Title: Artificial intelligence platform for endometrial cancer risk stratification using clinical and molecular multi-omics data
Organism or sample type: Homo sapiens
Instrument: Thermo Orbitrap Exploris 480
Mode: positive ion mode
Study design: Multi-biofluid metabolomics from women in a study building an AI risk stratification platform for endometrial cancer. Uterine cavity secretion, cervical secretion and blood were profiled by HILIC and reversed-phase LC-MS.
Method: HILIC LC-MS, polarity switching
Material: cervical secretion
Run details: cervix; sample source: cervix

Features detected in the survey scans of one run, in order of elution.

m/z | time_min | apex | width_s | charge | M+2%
777.577 | 7.75 | 4.8e5 | 5 | - | -
253.082 | 7.82 | 3.0e5 | 13 | - | -
174.087 | 7.82 | 3.0e5 | 92 | - | -
204.123 | 7.84 | 7.4e5 | 3 | - | -
429.098 | 7.84 | 4.0e5 | 9 | - | -
543.132 | 7.85 | 6.0e5 | 7 | - | -
85.028 | 7.85 | 3.2e5 | 9 | - | -
276.156 | 7.85 | 2.2e5 | 5 | - | -
606.115 | 7.89 | 3.3e5 | 5 | - | -
584.133 | 7.91 | 7.3e5 | 5 | 1 | -
131.118 | 7.95 | 3.0e5 | 21 | - | -
812.886 | 7.97 | 2.6e5 | 5 | - | -
801.899 | 8.00 | 2.4e5 | 5 | - | -
255.218 | 8.01 | 1.1e6 | 32 | - | -
186.912 | 8.02 | 3.1e5 | 67 | - | -
100.076 | 8.05 | 3.2e5 | 175 | - | -
128.071 | 8.06 | 5.9e5 | 138 | - | -
272.172 | 8.06 | 2.4e5 | 16 | - | -
182.078 | 8.10 | 2.2e5 | 30 | - | -
142.026 | 8.11 | 6.2e5 | 27 | - | -
247.094 | 8.12 | 2.0e6 | 51 | 1 | -
207.972 | 8.12 | 7.0e5 | 26 | - | -
185.990 | 8.12 | 3.6e5 | 28 | - | -
164.008 | 8.12 | 2.9e5 | 26 | - | -
207.097 | 8.16 | 3.4e5 | 17 | - | -
279.228 | 8.16 | 2.2e5 | 16 | - | -
644.494 | 8.17 | 8.4e5 | 7 | 1 | -
688.520 | 8.17 | 7.7e5 | 6 | - | -
584.473 | 8.17 | 3.2e5 | 6 | - | -
376.259 | 8.20 | 7.7e5 | 3 | - | -
600.468 | 8.20 | 7.7e5 | 6 | - | -
556.442 | 8.20 | 7.4e5 | 4 | - | -
776.572 | 8.20 | 7.0e5 | 4 | - | -
732.545 | 8.20 | 6.1e5 | 7 | - | -
429.318 | 8.20 | 5.4e5 | 7 | - | -
305.303 | 8.20 | 4.9e5 | 10 | - | -
473.345 | 8.20 | 4.8e5 | 5 | - | -
820.599 | 8.20 | 4.0e5 | 7 | - | -
130.050 | 8.20 | 3.2e5 | 34 | - | -
141.066 | 8.20 | 2.6e5 | 14 | - | -
132.077 | 8.21 | 3.3e6 | 7 | - | -
144.102 | 8.21 | 1.8e6 | 7 | - | -
163.116 | 8.21 | 4.3e5 | 7 | - | -
126.022 | 8.21 | 3.7e5 | 5 | - | -
90.055 | 8.21 | 3.3e5 | 9 | - | -
206.152 | 8.21 | 2.8e5 | 76 | - | -
613.159 | 8.22 | 3.3e6 | 5 | 1 | 11
188.176 | 8.22 | 8.2e5 | 85 | - | -
127.098 | 8.22 | 5.3e5 | 80 | - | -
843.866 | 8.22 | 5.0e5 | 5 | - | -
129.066 | 8.22 | 4.2e5 | 85 | - | -
174.135 | 8.22 | 3.7e5 | 17 | - | -
114.066 | 8.23 | 2.0e6 | 13 | - | -
635.141 | 8.23 | 1.2e6 | 5 | 1 | -
150.112 | 8.23 | 7.0e5 | 7 | - | -
657.123 | 8.23 | 5.5e5 | 5 | - | -
679.105 | 8.23 | 3.7e5 | 3 | - | -
228.037 | 8.23 | 2.4e5 | 23 | - | -
204.123 | 8.25 | 3.4e6 | 6 | 1 | -
304.300 | 8.25 | 1.9e6 | 3 | - | -
311.269 | 8.25 | 7.0e5 | 12 | - | -
268.104 | 8.25 | 6.9e5 | 10 | - | -
261.131 | 8.25 | 6.9e5 | 6 | - | -
349.183 | 8.25 | 3.7e5 | 5 | - | -
218.139 | 8.25 | 3.0e5 | 5 | - | -
137.071 | 8.25 | 2.9e5 | 85 | - | -
258.110 | 8.25 | 2.7e5 | 9 | - | -
85.028 | 8.25 | 2.3e5 | 4 | - | -
682.312 | 8.31 | 7.4e5 | 4 | 3 | -
146.982 | 8.31 | 5.6e5 | 22 | - | -
178.950 | 8.33 | 2.5e5 | 27 | - | -
582.164 | 8.35 | 5.1e5 | 6 | - | -
86.097 | 8.39 | 8.4e5 | 28 | - | -
331.045 | 8.41 | 2.9e5 | 49 | - | -
206.055 | 8.42 | 3.5e6 | 26 | 1 | -
730.238 | 8.42 | 4.1e5 | 7 | - | -
185.077 | 8.44 | 2.0e6 | 26 | - | -
99.092 | 8.44 | 3.5e5 | 164 | - | -
284.033 | 8.44 | 3.1e5 | 28 | - | -
399.144 | 8.44 | 2.6e5 | 23 | - | -
222.029 | 8.47 | 6.0e5 | 26 | - | -
508.003 | 8.47 | 4.1e5 | 66 | - | -
262.051 | 8.48 | 1.4e6 | 24 | - | -
600.468 | 8.48 | 7.8e5 | 5 | - | -
644.494 | 8.48 | 7.2e5 | 4 | - | -
820.599 | 8.48 | 2.8e5 | 7 | - | -
85.028 | 8.49 | 2.4e5 | 7 | - | -
157.170 | 8.50 | 4.3e5 | 30 | - | -
689.211 | 8.51 | 3.3e6 | 7 | 1 | 8
705.185 | 8.51 | 4.7e5 | 5 | - | -
125.000 | 8.52 | 4.0e5 | 20 | - | -
186.077 | 8.52 | 3.5e5 | 28 | - | -
843.628 | 8.52 | 2.3e5 | 3 | - | -
257.075 | 8.53 | 3.4e5 | 49 | - | -
184.062 | 8.53 | 2.6e5 | 26 | - | -
142.948 | 8.56 | 2.3e5 | 98 | - | -
196.118 | 8.60 | 7.7e5 | 135 | - | -
198.135 | 8.61 | 4.3e5 | 14 | - | -
345.156 | 8.61 | 3.8e5 | 5 | - | -
164.930 | 8.70 | 6.1e5 | 92 | - | -
843.377 | 8.70 | 2.2e5 | 9 | - | -
923.397 | 8.76 | 4.3e5 | 3 | - | -
1105.678 | 8.76 | 4.2e5 | 5 | - | -
1007.160 | 8.76 | 3.6e5 | 3 | - | -
1005.796 | 8.76 | 2.9e5 | 6 | - | -
203.150 | 8.77 | 1.6e6 | 15 | 1 | -
921.648 | 8.77 | 9.1e5 | 3 | - | -
1005.525 | 8.77 | 7.9e5 | 3 | - | -
921.480 | 8.77 | 6.2e5 | 3 | 3 | -
1005.344 | 8.77 | 6.0e5 | 2 | - | -
1105.875 | 8.77 | 6.0e5 | 4 | - | -
923.478 | 8.77 | 5.8e5 | 2 | - | -
921.565 | 8.77 | 5.1e5 | 3 | 3 | -
1005.433 | 8.77 | 4.8e5 | 4 | - | -
1007.342 | 8.77 | 4.7e5 | 3 | - | -
1107.873 | 8.77 | 4.7e5 | 5 | - | -
921.982 | 8.77 | 4.2e5 | 3 | - | -
850.751 | 8.77 | 4.2e5 | 3 | 2 | -
375.224 | 8.77 | 4.0e5 | 5 | - | -
1107.974 | 8.77 | 4.0e5 | 5 | - | -
1007.431 | 8.77 | 3.9e5 | 2 | - | -
1005.069 | 8.77 | 3.8e5 | 4 | - | -
1005.159 | 8.77 | 3.7e5 | 4 | - | -
1105.974 | 8.77 | 3.6e5 | 2 | - | -
1105.573 | 8.77 | 3.5e5 | 3 | 2 | -
850.982 | 8.77 | 3.3e5 | 5 | - | -
1005.705 | 8.77 | 3.2e5 | 3 | - | -
1107.771 | 8.77 | 2.3e5 | 3 | - | -
828.089 | 8.78 | 6.4e5 | 5 | - | -
1005.252 | 8.78 | 6.2e5 | 3 | - | -
921.396 | 8.78 | 6.1e5 | 3 | 3 | -
993.506 | 8.78 | 5.0e5 | 4 | - | -
1005.616 | 8.78 | 4.5e5 | 4 | - | -
828.423 | 8.78 | 4.4e5 | 4 | - | -
993.708 | 8.78 | 3.5e5 | 5 | - | -
993.303 | 8.78 | 3.5e5 | 4 | - | -
710.077 | 8.78 | 3.0e5 | 3 | - | -
1007.613 | 8.78 | 2.9e5 | 3 | - | -
993.904 | 8.78 | 2.9e5 | 4 | - | -
925.065 | 8.78 | 2.7e5 | 3 | - | -
710.221 | 8.78 | 2.7e5 | 3 | - | -
1107.672 | 8.78 | 2.3e5 | 4 | 2 | -
827.922 | 8.79 | 4.7e5 | 5 | 3 | -
923.228 | 8.80 | 2.2e5 | 5 | - | -
351.178 | 8.83 | 7.0e5 | 26 | 1 | -
310.201 | 8.83 | 6.3e5 | 32 | 1 | -
328.212 | 8.83 | 5.3e5 | 21 | 1 | -
315.080 | 8.83 | 4.6e5 | 33 | - | -
288.254 | 8.84 | 1.5e6 | 38 | 1 | -
177.087 | 8.84 | 1.3e6 | 88 | - | -
199.069 | 8.84 | 3.5e5 | 49 | - | -
484.277 | 8.86 | 7.3e5 | 6 | 1 | -
242.642 | 8.87 | 1.9e6 | 6 | 2 | -
346.009 | 8.87 | 2.4e5 | 17 | - | -
115.087 | 8.94 | 2.9e5 | 67 | - | -
133.097 | 8.96 | 2.5e5 | 48 | - | -
304.300 | 9.02 | 9.1e5 | 5 | - | -
779.425 | 9.02 | 3.4e5 | 3 | - | -
644.494 | 9.02 | 3.2e5 | 5 | - | -
556.442 | 9.02 | 3.2e5 | 4 | - | -
600.468 | 9.02 | 3.2e5 | 6 | - | -
779.243 | 9.02 | 3.0e5 | 3 | - | -
688.520 | 9.02 | 3.0e5 | 5 | 1 | -
180.904 | 9.02 | 2.6e5 | 69 | - | -
856.967 | 9.02 | 2.6e5 | 4 | 2 | -
732.546 | 9.02 | 2.3e5 | 7 | - | -
779.152 | 9.02 | 2.2e5 | 3 | - | -
104.107 | 9.05 | 1.1e6 | 7 | - | -
132.077 | 9.05 | 8.1e5 | 10 | - | -
204.123 | 9.05 | 6.0e5 | 9 | - | -
760.404 | 9.05 | 2.2e5 | 5 | 3 | -
116.071 | 9.06 | 1.2e6 | 62 | - | -
109.076 | 9.15 | 4.8e5 | 57 | - | -
127.087 | 9.15 | 4.5e5 | 21 | - | -
86.060 | 9.15 | 4.5e5 | 78 | - | -
123.092 | 9.15 | 3.4e5 | 13 | - | -
141.102 | 9.18 | 5.0e5 | 9 | - | -
84.044 | 9.18 | 4.4e5 | 100 | - | -
168.077 | 9.19 | 2.4e5 | 8 | - | -
113.107 | 9.19 | 2.2e5 | 9 | - | -
90.091 | 9.20 | 1.7e6 | 8 | - | -
97.076 | 9.20 | 1.5e6 | 58 | 1 | -
104.071 | 9.20 | 7.7e5 | 67 | - | -
111.092 | 9.20 | 6.3e5 | 57 | - | -
113.071 | 9.21 | 4.9e5 | 58 | - | -
110.060 | 9.21 | 4.8e5 | 55 | - | -
141.066 | 9.21 | 2.6e5 | 69 | - | -
165.102 | 9.21 | 2.3e5 | 62 | - | -
779.883 | 9.22 | 3.8e5 | 6 | - | -
954.852 | 9.22 | 3.5e5 | 5 | 3 | -
781.517 | 9.22 | 3.0e5 | 8 | - | -
1073.958 | 9.22 | 2.6e5 | 3 | 2 | -
781.699 | 9.22 | 2.3e5 | 5 | - | -
130.086 | 9.23 | 1.6e6 | 30 | 1 | -
779.610 | 9.23 | 1.2e6 | 5 | - | -
779.427 | 9.23 | 1.2e6 | 4 | - | -
779.700 | 9.23 | 1.0e6 | 5 | - | -
857.470 | 9.23 | 9.3e5 | 3 | - | -
779.518 | 9.23 | 9.1e5 | 5 | - | -
189.135 | 9.23 | 6.8e5 | 30 | - | -
